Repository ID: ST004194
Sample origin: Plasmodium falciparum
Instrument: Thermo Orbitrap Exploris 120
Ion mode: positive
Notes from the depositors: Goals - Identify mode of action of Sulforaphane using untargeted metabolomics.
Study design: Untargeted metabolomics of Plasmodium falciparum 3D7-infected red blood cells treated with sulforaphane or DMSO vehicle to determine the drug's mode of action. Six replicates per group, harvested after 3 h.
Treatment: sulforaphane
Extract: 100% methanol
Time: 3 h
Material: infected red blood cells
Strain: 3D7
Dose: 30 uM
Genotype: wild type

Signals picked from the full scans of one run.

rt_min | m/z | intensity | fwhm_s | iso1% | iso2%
17.71 | 289.249 | 3.1e5 | 9 | - | -
17.71 | 332.207 | 3.0e5 | 6 | - | -
17.71 | 413.298 | 2.7e5 | 19 | - | -
17.71 | 165.055 | 2.6e5 | 6 | - | -
17.71 | 139.050 | 2.6e5 | 8 | - | -
17.73 | 295.190 | 3.2e5 | 6 | - | -
17.76 | 223.097 | 1.0e6 | 12 | - | -
17.77 | 316.285 | 2.9e5 | 6 | - | -
17.77 | 96.044 | 2.8e5 | 16 | - | -
17.79 | 613.417 | 2.3e6 | 46 | 37 | -
17.79 | 327.008 | 1.9e6 | 12 | - | -
17.79 | 324.217 | 1.6e6 | 5 | - | -
17.79 | 149.023 | 1.3e6 | 14 | - | -
17.79 | 323.270 | 1.3e6 | 6 | - | -
17.79 | 230.248 | 9.7e5 | 15 | - | -
17.79 | 244.191 | 9.0e5 | 13 | - | -
17.79 | 197.128 | 8.7e5 | 8 | - | -
17.79 | 177.055 | 8.7e5 | 7 | - | -
17.79 | 300.265 | 6.8e5 | 10 | - | -
17.79 | 388.212 | 6.6e5 | 5 | - | -
17.79 | 280.264 | 6.1e5 | 11 | - | -
17.79 | 310.201 | 5.9e5 | 7 | - | -
17.79 | 235.180 | 5.7e5 | 17 | - | -
17.79 | 360.181 | 5.1e5 | 11 | - | -
17.79 | 270.243 | 4.8e5 | 10 | - | -
17.79 | 247.227 | 4.7e5 | 13 | - | -
17.79 | 275.175 | 4.6e5 | 15 | - | -
17.79 | 205.086 | 4.3e5 | 6 | - | -
17.79 | 299.221 | 4.2e5 | 8 | - | -
17.79 | 372.066 | 3.9e5 | 7 | - | -
17.79 | 163.075 | 3.8e5 | 7 | - | -
17.79 | 291.243 | 3.7e5 | 14 | - | -
17.79 | 216.196 | 3.6e5 | 8 | - | -
17.79 | 411.322 | 3.6e5 | 10 | - | -
17.79 | 254.248 | 3.5e5 | 8 | - | -
17.79 | 269.211 | 3.2e5 | 9 | - | -
17.79 | 374.063 | 3.2e5 | 10 | - | -
17.79 | 198.185 | 3.2e5 | 6 | - | -
17.79 | 176.128 | 3.0e5 | 64 | - | -
17.79 | 699.256 | 2.5e5 | 9 | - | -
